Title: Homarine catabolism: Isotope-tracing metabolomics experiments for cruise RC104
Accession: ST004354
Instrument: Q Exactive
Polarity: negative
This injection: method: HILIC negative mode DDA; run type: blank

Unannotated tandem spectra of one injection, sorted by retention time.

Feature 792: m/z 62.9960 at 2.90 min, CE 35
strong (>30%): 62.996

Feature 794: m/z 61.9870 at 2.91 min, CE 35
strong (>30%): 61.987 61.995
weak (<5%): 60.992

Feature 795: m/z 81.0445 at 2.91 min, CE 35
strong (>30%): 81.045
medium (5-30%): 64.018 65.013

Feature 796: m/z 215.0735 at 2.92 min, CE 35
strong (>30%): 215.074
medium (5-30%): 65.957 66.965 85.028 147.100 149.115
weak (<5%): 92.049 93.053 113.023 138.038 139.042 142.996 144.000 144.008 158.007 159.011 171.019 172.003

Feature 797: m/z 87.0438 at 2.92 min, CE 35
strong (>30%): 87.044
weak (<5%): 60.916 71.894

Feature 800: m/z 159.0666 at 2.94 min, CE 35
strong (>30%): 78.918 118.941 132.056 159.066
medium (5-30%): 61.987 65.013 74.993 90.008 93.053 106.040 113.096 115.075 118.040 119.047 136.952 141.018
weak (<5%): 71.049 91.029 97.028 144.044

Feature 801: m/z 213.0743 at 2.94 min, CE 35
strong (>30%): 213.078
medium (5-30%): 63.961 64.969 147.100 149.116
weak (<5%): 65.968 66.965 92.049 93.053 136.043 137.046 141.000 142.004 148.112 156.012 157.015

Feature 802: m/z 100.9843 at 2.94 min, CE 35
strong (>30%): 56.995 58.029 60.992 74.992
medium (5-30%): 66.084 84.950 99.005

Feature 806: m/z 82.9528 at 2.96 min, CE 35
strong (>30%): 82.953
medium (5-30%): 66.958

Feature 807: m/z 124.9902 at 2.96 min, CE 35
strong (>30%): 96.959 124.990

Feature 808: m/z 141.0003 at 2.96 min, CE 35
strong (>30%): 74.993
medium (5-30%): 63.961 141.001
weak (<5%): 66.034 110.982

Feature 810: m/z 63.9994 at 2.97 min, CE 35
strong (>30%): 63.999
weak (<5%): 54.072 54.382 55.988 57.213 57.392 59.071 61.832

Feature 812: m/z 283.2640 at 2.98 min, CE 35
strong (>30%): 283.264

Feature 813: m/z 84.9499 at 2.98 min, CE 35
strong (>30%): 84.950
weak (<5%): 68.955

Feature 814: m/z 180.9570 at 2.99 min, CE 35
strong (>30%): 74.993 140.965
medium (5-30%): 158.975
weak (<5%): 180.957

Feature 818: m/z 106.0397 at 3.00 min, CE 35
strong (>30%): 106.040
medium (5-30%): 64.018 65.013
weak (<5%): 59.995 79.029

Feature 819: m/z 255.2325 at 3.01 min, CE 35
strong (>30%): 255.233

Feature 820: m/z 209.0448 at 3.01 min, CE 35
strong (>30%): 141.000 156.011
medium (5-30%): 63.961 64.969 92.049 122.032 124.990 183.067

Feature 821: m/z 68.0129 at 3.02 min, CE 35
strong (>30%): 50.002 68.013
weak (<5%): 63.575 65.997

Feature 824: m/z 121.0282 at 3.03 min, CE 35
strong (>30%): 93.033 121.028
medium (5-30%): 54.902 65.997 108.117

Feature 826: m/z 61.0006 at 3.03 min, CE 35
strong (>30%): 60.992

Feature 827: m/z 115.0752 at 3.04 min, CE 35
strong (>30%): 115.075
medium (5-30%): 71.013 71.049 97.930
weak (<5%): 65.043 69.072 95.991

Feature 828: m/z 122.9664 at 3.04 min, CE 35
strong (>30%): 56.995 81.045 82.029
medium (5-30%): 58.029 59.984 64.018 66.076 79.956

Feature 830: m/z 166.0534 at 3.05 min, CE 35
strong (>30%): 79.956 166.053
weak (<5%): 80.964

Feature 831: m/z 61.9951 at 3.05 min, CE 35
strong (>30%): 61.987 61.995
weak (<5%): 60.992

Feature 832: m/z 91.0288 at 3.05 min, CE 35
strong (>30%): 50.002 91.029
medium (5-30%): 64.018 74.989 75.961
weak (<5%): 59.013 59.966 62.005 65.013 83.868

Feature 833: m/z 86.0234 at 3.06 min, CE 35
strong (>30%): 86.023
medium (5-30%): 57.009 63.069 68.951

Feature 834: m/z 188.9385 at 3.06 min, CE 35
strong (>30%): 56.995 188.939
medium (5-30%): 59.984 82.953 105.014 147.067
weak (<5%): 162.959

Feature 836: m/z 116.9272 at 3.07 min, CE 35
strong (>30%): 116.927
medium (5-30%): 99.925

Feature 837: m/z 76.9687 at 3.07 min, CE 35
strong (>30%): 76.969
weak (<5%): 59.966 59.984

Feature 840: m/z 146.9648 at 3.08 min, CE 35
strong (>30%): 61.987

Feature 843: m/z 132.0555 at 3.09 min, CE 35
strong (>30%): 67.029 91.029 132.056
medium (5-30%): 65.013 81.045 105.045
weak (<5%): 72.032 77.951

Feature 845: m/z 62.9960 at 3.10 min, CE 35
strong (>30%): 62.996
weak (<5%): 60.992

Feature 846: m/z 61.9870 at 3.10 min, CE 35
strong (>30%): 61.987 61.995
weak (<5%): 60.992

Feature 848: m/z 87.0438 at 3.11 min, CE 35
strong (>30%): 87.044
weak (<5%): 50.787 55.178 58.332 63.272 71.851

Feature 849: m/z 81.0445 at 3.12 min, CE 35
strong (>30%): 81.045
medium (5-30%): 64.018 65.013

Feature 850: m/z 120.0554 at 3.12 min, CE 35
strong (>30%): 120.055
medium (5-30%): 79.029
weak (<5%): 61.987 65.013 79.956 93.044 105.032

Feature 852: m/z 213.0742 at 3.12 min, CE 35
strong (>30%): 213.078
medium (5-30%): 63.961 64.969 147.100 149.115
weak (<5%): 65.968 66.965 92.049 93.053 136.043 137.046 141.000 142.004 146.097 148.112 156.012 157.015

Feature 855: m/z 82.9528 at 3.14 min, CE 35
strong (>30%): 82.953
medium (5-30%): 66.958

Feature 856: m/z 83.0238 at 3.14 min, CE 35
strong (>30%): 83.024
medium (5-30%): 66.958
